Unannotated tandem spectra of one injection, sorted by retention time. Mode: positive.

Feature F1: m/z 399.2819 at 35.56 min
Weak [≤ 10 %]: 129.0529 143.0085 101.0585 101.0947 247.2379 173.0936 269.1860 98.9830 121.0631 95.0842 109.0993 111.1156 353.3144 314.8969 296.2912 135.1156 371.3300 147.0775 187.1092 124.9984 241.1534 255.1707 137.0577
Medium [10–30 %]: 381.3099 111.0425 299.1576
Strong [30–70 %]: 199.0699
Very strong [> 70 %]: 399.2831

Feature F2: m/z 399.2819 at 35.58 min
Weak [≤ 10 %]: 273.1815 339.1918 363.3214 287.2006 129.0918 341.2523 267.3059
Medium [10–30 %]: 255.1452 199.0647
Strong [30–70 %]: 381.3152
Very strong [> 70 %]: 299.1442

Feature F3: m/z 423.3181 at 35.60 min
Weak [≤ 10 %]: 367.2922 165.1428 381.0800 377.3231 347.1696 364.2002 368.3392 365.0691 339.2011 283.2499 253.2681 181.1785 388.2633 393.3345 302.2581 379.2469 204.8322 353.2789 359.1942 382.2654 276.0223
Medium [10–30 %]: 406.3277 363.2186 387.2071 352.1663 380.3036
Strong [30–70 %]: 414.8879
Very strong [> 70 %]: 405.3028

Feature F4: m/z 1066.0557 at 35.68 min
Weak [≤ 10 %]: 518.0321 110.0585 574.0601 156.0625 128.0687
Medium [10–30 %]: 138.0528 602.0518
Very strong [> 70 %]: 546.0266

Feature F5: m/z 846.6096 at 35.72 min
Weak [≤ 10 %]: 562.2794 184.1672 783.6417 704.3838 761.9805 663.5579 829.8029 590.6485 744.6552 790.3853 587.2408 800.7014 639.5055 785.8087 237.0326 706.4849 761.0527 815.5825 726.5292 465.4691 451.4570 495.4694 765.2601
Medium [10–30 %]: 787.6244 759.5636 810.6119
Strong [30–70 %]: 828.7378
Very strong [> 70 %]: 661.6531

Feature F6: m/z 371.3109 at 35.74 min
Weak [≤ 10 %]: 195.0744 110.9887 295.0372 311.0819
Medium [10–30 %]: 241.1042 128.9610 329.0462 146.9779 353.2057
Strong [30–70 %]: 355.0101
Very strong [> 70 %]: 259.1148

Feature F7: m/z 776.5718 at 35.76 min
Weak [≤ 10 %]: 703.7209 740.5510 732.3390 618.5671 733.4685 691.5367 652.5543 552.3925 368.2658 713.4806 491.3559 558.2731 717.7125 506.2713 456.3613 670.4363 185.0294 741.6530 690.9111 659.3046 720.4216 575.3410
Medium [10–30 %]: 636.5564 716.5364 759.3567
Strong [30–70 %]: 758.6008
Very strong [> 70 %]: 183.9839 591.5468

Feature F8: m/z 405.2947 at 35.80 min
Weak [≤ 10 %]: 307.2774 369.1685 388.3522 346.3008 347.1778 71.0853 396.1824 359.1872 396.9202 370.1159
Medium [10–30 %]: 387.2657 148.9917 279.1763 141.1488 85.0732 293.1880 265.1262 345.1564
Strong [30–70 %]: 127.0219 113.0665 247.0780 289.1242
Very strong [> 70 %]: 261.0753 275.0371

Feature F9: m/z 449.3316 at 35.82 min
Weak [≤ 10 %]: 295.2129 375.3154 417.4053 364.9039 422.3513 349.3535 367.3658 290.3548 369.2453 403.4287 414.3766 361.2562 404.9295 433.1908 413.2736 406.7923 391.9138 179.2275 329.1180 267.1956 389.6821 421.3289 151.1738
Medium [10–30 %]: 432.1092 389.0467 364.0737
Strong [30–70 %]: 393.1225
Very strong [> 70 %]: 431.3256

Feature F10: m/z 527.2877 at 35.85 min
Weak [≤ 10 %]: 357.1608 335.1175 177.0103 157.1022 353.1290 159.0186 207.0202 133.0295 91.0197 495.2610 307.1069 323.1728 215.0791 227.1432
Medium [10–30 %]: 175.0758 339.1492 145.0659 105.0353 527.2849 109.0301
Strong [30–70 %]: 123.0455 259.0875 175.1120 143.0502 321.1237
Very strong [> 70 %]: 289.0976 395.2109 161.0604

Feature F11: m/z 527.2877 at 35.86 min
Weak [≤ 10 %]: 259.0768 439.2301 510.3720 518.7597 377.3666 469.1533 143.0679 175.0938 467.0094 328.2101 519.4445 289.8531
Medium [10–30 %]: 495.2671 413.2624 357.1763 509.2972
Strong [30–70 %]: 395.2090
Very strong [> 70 %]: 288.9985 321.1057

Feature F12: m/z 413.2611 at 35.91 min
Weak [≤ 10 %]: 355.2969 310.9612 302.2300 331.1144 213.0152 312.2595 249.1363 327.6566 356.1775 354.2564 367.3102 357.3264 211.1543 275.1400 191.0967 225.1500
Medium [10–30 %]: 396.3264 394.8203 353.0737 287.1426 313.2147 171.1184 129.0624 273.2854
Strong [30–70 %]: 269.1943 395.4433 255.1894
Very strong [> 70 %]: 301.1819

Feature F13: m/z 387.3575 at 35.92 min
Weak [≤ 10 %]: 109.0997 275.2329 149.1303 369.3454 175.1454 121.0995 161.1301 123.1150 135.1148 259.2379 233.2231 219.2071 331.1255 205.1922 163.1459 233.1866 147.1146 107.0840 193.1557 273.2537 301.2855 189.1608 179.1405 261.2172 133.0993
Medium [10–30 %]: 287.2693 95.0843
Very strong [> 70 %]: 387.3568

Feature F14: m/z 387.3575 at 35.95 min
Weak [≤ 10 %]: 207.2127 331.2597 259.1664 247.2143 273.2739 243.1628 257.2575 275.2403 301.3664 179.2321 217.1921 163.1254 135.0936 370.2194 317.3419 203.1404 327.1099 299.3608 177.1447 189.1606
Medium [10–30 %]: 287.2183 233.1613 261.3209 219.1883 221.1513 85.0611 193.1719
Very strong [> 70 %]: 369.2941

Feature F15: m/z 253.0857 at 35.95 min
Weak [≤ 10 %]: 196.1670 235.2006 109.0994 211.0250 98.9829 211.9093 213.8440 138.9904 123.1151 197.1170 235.1226 193.1190 211.1445 207.2083 150.9710 135.1145 139.1099
Medium [10–30 %]: 239.9151 132.9607 150.9532 126.9352 192.9995 95.0842
Strong [30–70 %]: 116.9663 195.0328
Very strong [> 70 %]: 168.9813 229.9199 108.9249

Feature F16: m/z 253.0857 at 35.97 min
Weak [≤ 10 %]: 236.0669 139.1597 137.1236 207.1887 151.0563 197.0993 225.0952 169.0507 95.0262 177.1942 165.1381 175.1195 221.2264 140.9440 193.9832 123.1045 189.0040
Medium [10–30 %]: 217.2066
Strong [30–70 %]: 235.2437 211.0113 193.0248
Very strong [> 70 %]: 195.0329

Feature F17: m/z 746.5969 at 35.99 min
Weak [≤ 10 %]: 547.4286 673.2937 561.5114 482.3421 219.2330 339.3402
Medium [10–30 %]: 605.5835 728.5006 729.4484
Very strong [> 70 %]: 184.0037

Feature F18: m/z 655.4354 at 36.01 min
Weak [≤ 10 %]: 469.1046 311.7466 497.3816 450.5196 639.0787 551.0272 557.5164 442.4573 366.2805 517.3743 596.6401 568.9075 245.1729 579.5172 545.2502 595.5042 483.1968 354.1958 359.1937 611.7115
Medium [10–30 %]: 573.3588 570.2429 281.1750 299.1739 619.3339
Strong [30–70 %]: 637.6100 599.2858
Very strong [> 70 %]: 638.3487

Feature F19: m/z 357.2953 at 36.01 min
Weak [≤ 10 %]: 237.9176 287.0016 317.8542 298.8432 279.9519 276.8109
Medium [10–30 %]: 267.9638 326.8487 227.9218 115.0374
Very strong [> 70 %]: 316.8535

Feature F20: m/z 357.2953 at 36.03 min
Weak [≤ 10 %]: 283.1723 297.0717 225.8298 313.1591 167.0434 315.1690 296.3591 207.1698 269.1183 323.0735 329.3759 348.8493 228.9926 298.9776 168.9949 340.9430 230.1041 163.1335 297.9390 255.0238 129.0846
Medium [10–30 %]: 340.2384 227.1308 132.9425
Strong [30–70 %]: 339.2408 115.0259
Very strong [> 70 %]: 245.2027

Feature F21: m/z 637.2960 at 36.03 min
Weak [≤ 10 %]: 337.0182 469.1102
Medium [10–30 %]: 393.0804 637.2936 184.0706
Strong [30–70 %]: 525.1716
Very strong [> 70 %]: 581.2339

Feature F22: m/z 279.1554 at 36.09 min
Weak [≤ 10 %]: 233.2628 179.2143 243.0844 222.0434 219.2022 262.1958 165.0798 250.9429 203.1847 211.1942 130.0100
Medium [10–30 %]: 166.9952
Strong [30–70 %]: 261.2263 149.0221
Very strong [> 70 %]: 205.0107

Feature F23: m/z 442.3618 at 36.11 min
Weak [≤ 10 %]: 399.0759 317.0188 253.1870 406.1266 269.2354 312.9413 317.9885
Medium [10–30 %]: 407.1781 284.2975 381.7467 270.2208 325.3613 397.3482 330.2074 316.2278 299.1956 383.7911 283.2078 219.0252 349.7593 369.1511 182.2043 400.9614 192.1788 130.0903
Strong [30–70 %]: 425.3464 357.1444
Very strong [> 70 %]: 424.3887

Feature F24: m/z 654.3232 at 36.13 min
Weak [≤ 10 %]: 569.2689 594.4080 638.1749 311.2906 448.1385 645.6108 598.2885 507.6639 391.1953 592.2073 610.2142 283.2155 597.3864 240.0519 593.4796 269.2818 621.6888 312.3255 595.5718 566.2656 600.2971 175.0505 599.2267 359.2321 596.3997
Medium [10–30 %]: 447.2861 636.4409
Very strong [> 70 %]: 637.3465

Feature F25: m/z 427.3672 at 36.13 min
Weak [≤ 10 %]: 147.0630 301.1360 315.1519 324.3211 409.2989 298.1640
Medium [10–30 %]: 269.2068
Strong [30–70 %]: 101.0583
Very strong [> 70 %]: 111.0424 129.0527

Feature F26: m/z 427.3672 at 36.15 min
Weak [≤ 10 %]: 409.2664 410.3136 371.2934 111.0417 367.2302 315.2327
Medium [10–30 %]: 287.1763 129.0660
Very strong [> 70 %]: 269.1473

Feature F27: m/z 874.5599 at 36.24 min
Weak [≤ 10 %]: 816.4617 591.1410 842.6689 789.9642 361.0027 336.0136 838.5453 590.2332 688.9412 779.2036 496.2892 578.3989 837.3965 830.1714 790.7133 832.2948 521.0548 621.4901 615.5370 490.3841 792.0435 788.7872
Medium [10–30 %]: 754.6019 815.4022 786.5369
Strong [30–70 %]: 787.3610 856.5292
Very strong [> 70 %]: 689.6300

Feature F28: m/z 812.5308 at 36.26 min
Weak [≤ 10 %]: 795.4716 594.3918 715.5665 754.6154 671.7637 184.0648 548.2384 503.4412 777.7155 454.1891 459.3366 559.4354 356.1452 776.3796 511.2861 669.6086
Medium [10–30 %]: 794.5664 727.5168 726.2327 752.4663 756.3966 769.6127
Strong [30–70 %]: 627.5496 714.6472 753.5911
Very strong [> 70 %]: 725.5291 605.6166 207.9784

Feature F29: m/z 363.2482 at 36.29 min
Weak [≤ 10 %]: 167.1055 107.0840 128.9098 97.0999 172.8017 314.7541 180.8497 163.1473 229.9963 100.0939
Medium [10–30 %]: 231.9169 251.0421 95.0839 109.0997 332.8404
Strong [30–70 %]: 322.8475
Very strong [> 70 %]: 149.0210

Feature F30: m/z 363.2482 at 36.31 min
Weak [≤ 10 %]: 346.2735 195.1113 271.0953 355.1383 319.1795 305.2192 303.9060 316.2617
Medium [10–30 %]: 149.0019 99.0650 265.1404 303.0649
Strong [30–70 %]: 345.2352
Very strong [> 70 %]: 247.0460

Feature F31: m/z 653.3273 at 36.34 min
Weak [≤ 10 %]: 211.0486 259.0093 297.1204 335.0392 267.1107 369.1762 597.2657 165.0286 215.0801 184.0706 159.0181 301.1501 311.2881 255.0733
Medium [10–30 %]: 417.1527 323.1721 241.0585 189.0280 401.2029 361.0907 147.0184
Strong [30–70 %]: 353.1821 391.1011 653.3265 117.0083 245.0899 383.1925
Very strong [> 70 %]: 447.1623

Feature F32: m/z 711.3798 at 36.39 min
Weak [≤ 10 %]: 667.8317 613.4761 587.6752 702.5352 591.5828 565.6271 633.5376 570.6122 667.0006 689.1381 680.1689 635.6888 639.4878 571.3756 614.3467 675.8740 648.0834 315.2794 663.3190 512.4744 600.3623 344.1634 434.5260
Medium [10–30 %]: 694.6565 651.1891 626.1478
Strong [30–70 %]: 693.6594
Very strong [> 70 %]: 653.3344

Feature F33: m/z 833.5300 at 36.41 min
Weak [≤ 10 %]: 163.1080 671.7344 758.5477 170.0806 397.2483 149.0434 230.9126 296.1784 239.9659 162.2005 146.9986 686.6267 93.8661 166.9515 224.8344
Medium [10–30 %]: 219.1715 185.0737
Strong [30–70 %]: 746.4684
Very strong [> 70 %]: 184.0703

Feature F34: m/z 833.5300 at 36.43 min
Weak [≤ 10 %]: 771.4518 712.3795 702.6996 356.1600 715.6101 634.6959 790.2407 711.4271 706.2877 703.5425 827.5444 496.2015 774.1182 183.9116
Medium [10–30 %]: 687.9642 592.3834 648.6058 748.5881 355.0457 774.7712 747.4185 704.3480 219.2584 789.2465 745.6510
Strong [30–70 %]: 815.4562
Very strong [> 70 %]: 746.6200 770.5983

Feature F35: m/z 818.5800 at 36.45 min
Weak [≤ 10 %]: 758.6377 309.1851 786.7092 651.7792 353.2850 788.0907 409.2559 684.9656 775.5438 772.7847 571.3904 576.5970 689.3694 704.6499 427.1940 782.7008 634.3029 721.3005 659.6689 644.5170 451.4453
Medium [10–30 %]: 184.0535 760.6763 759.5522 731.6261 600.3641
Very strong [> 70 %]: 800.6208 633.6492

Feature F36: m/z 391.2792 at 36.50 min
Weak [≤ 10 %]: 373.4225
Medium [10–30 %]: 113.0926 260.9877 166.9710
Very strong [> 70 %]: 279.0941 148.9652

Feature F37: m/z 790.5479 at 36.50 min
Weak [≤ 10 %]: 605.5436 484.5181 401.8386 303.0520 133.0837 119.1399 643.4467 372.8976 302.9507
Medium [10–30 %]: 185.0741
Very strong [> 70 %]: 184.0703

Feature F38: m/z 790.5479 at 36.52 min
Weak [≤ 10 %]: 773.6201 184.0237 705.5677 427.6754 436.2416 747.6617 540.1464 667.5271 634.3544
Medium [10–30 %]: 591.3607 772.6913 731.7180
Very strong [> 70 %]: 605.6005

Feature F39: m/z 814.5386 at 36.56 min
Medium [10–30 %]: 755.4236 758.4508 797.6776 754.5233 642.5590 454.2661 770.1495 778.6404 550.6792 311.3884 718.4443 782.5538 727.6420 674.4170 697.5697 530.3516 769.2045 798.3585 224.0616
Strong [30–70 %]: 796.6421 607.6375 184.1163 729.4404 771.6027 208.0768 756.5267 673.6798
Very strong [> 70 %]: 629.7316

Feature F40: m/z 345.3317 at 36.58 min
Weak [≤ 10 %]: 253.2619 313.3040 197.1932 127.1159 285.2339 183.1872 140.9221 299.3673 213.1690 309.2142 185.1763
Medium [10–30 %]: 75.0789 328.1693
Very strong [> 70 %]: 327.2684 93.0121

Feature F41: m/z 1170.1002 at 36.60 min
Weak [≤ 10 %]: 962.3326
Medium [10–30 %]: 1133.8596 1153.0330 572.8199 601.1891 1085.3301 1126.6997 1088.6790 490.9571 1142.6295 241.9586 1051.6226 651.3052 906.3304 1079.9734
Strong [30–70 %]: 883.3883 1122.0890 784.9576 846.1373 1143.8538 1165.7424 913.0536 1082.8226 798.5460 1135.0046 938.6404 1007.6472
Very strong [> 70 %]: 1152.2361

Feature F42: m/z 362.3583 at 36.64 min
Weak [≤ 10 %]: 299.2176 271.2484 209.1471 302.9325 349.0254 187.0356 280.9627
Medium [10–30 %]: 344.2639
Very strong [> 70 %]: 345.3427

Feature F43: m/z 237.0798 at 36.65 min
Weak [≤ 10 %]: 237.0798 152.9869
Medium [10–30 %]: 134.9767
Very strong [> 70 %]: 195.0331 116.9664

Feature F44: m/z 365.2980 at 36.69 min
Weak [≤ 10 %]: 203.0500 109.1000 97.0998 95.0843 185.0389 123.1144 346.8620 267.2826 149.1299 335.3125 207.1105 346.0905 261.1221 347.2284 155.9351 209.1101 213.9172 126.8636 292.6862 313.1740 102.8765 128.0589 136.8731 208.8783
Very strong [> 70 %]: 365.2982

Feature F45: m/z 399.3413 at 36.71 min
Weak [≤ 10 %]: 381.3113 98.9830 314.8947 267.1136 296.2913 121.0995 124.9972 315.8984 147.0640 353.3131 225.0853 339.2604 195.0956
Medium [10–30 %]: 111.0425 129.0527 143.0085 101.0585 101.0947
Strong [30–70 %]: 299.1573
Very strong [> 70 %]: 199.0698

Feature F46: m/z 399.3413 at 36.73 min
Weak [≤ 10 %]: 129.0653 273.1799 343.2375 225.0295 382.3911
Medium [10–30 %]: 199.0022
Strong [30–70 %]: 381.3068 255.1223
Very strong [> 70 %]: 299.1183

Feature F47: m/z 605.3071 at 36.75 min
Weak [≤ 10 %]: 269.1264 337.1882 335.1728 279.1107 281.1265 95.0844 109.0998 161.0939 97.1000 265.2484 315.0869 121.0998 123.1151 135.1149 149.0339 111.1155 213.0644
Medium [10–30 %]: 399.1430 225.0643
Very strong [> 70 %]: 605.3065

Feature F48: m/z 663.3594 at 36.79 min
Weak [≤ 10 %]: 185.0737 95.0844 399.1377 607.3920 357.7764 97.0999 534.8776 213.9581 234.8633 437.7411 333.4106 217.0820
Medium [10–30 %]: 551.3192 527.2938
Strong [30–70 %]: 184.0704 495.2589
Very strong [> 70 %]: 605.3055

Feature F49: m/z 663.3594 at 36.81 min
Weak [≤ 10 %]: 527.4361 645.4774 551.3954 627.4014 578.3980 184.0390
Strong [30–70 %]: 607.4184
Very strong [> 70 %]: 605.3633

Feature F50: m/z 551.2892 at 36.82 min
Weak [≤ 10 %]: 278.9832 97.0998 111.1152 298.0103 248.9879 222.9729 476.2512 268.0007 206.9793 461.2598 277.9841 95.0843 109.0994 125.1308 253.0072 184.0713
Medium [10–30 %]: 269.0012 249.9898 299.0111 280.0001 223.9746 207.9805 477.2527
Strong [30–70 %]: 224.9753 208.9805 281.0009
Very strong [> 70 %]: 551.2891 250.9905

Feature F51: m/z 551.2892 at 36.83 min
Medium [10–30 %]: 466.3775 458.8658 461.3276 519.5698 378.1812 251.0153 457.3446 444.2792 425.9546 465.6560 469.2170 455.0949 295.1405 239.1419 437.2502 494.3400 490.5290 495.3342 433.6733 389.3841 521.5306 370.1974
Strong [30–70 %]: 532.6850 477.2915 491.3436 493.3293
Very strong [> 70 %]: 533.3986 534.3925

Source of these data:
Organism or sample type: Homo sapiens
Acquired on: LTQ Orbitrap Velos
Preparation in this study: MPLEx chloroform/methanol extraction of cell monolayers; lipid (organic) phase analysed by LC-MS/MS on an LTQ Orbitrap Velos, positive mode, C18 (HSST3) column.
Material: cultured lung cells, lipid extract
Treatment: pandemic H1N1 influenza virus (Cal04)
Extract: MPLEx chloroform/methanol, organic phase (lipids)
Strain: Calu-3
Method: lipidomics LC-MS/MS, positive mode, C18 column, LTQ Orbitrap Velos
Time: 48 h
Title: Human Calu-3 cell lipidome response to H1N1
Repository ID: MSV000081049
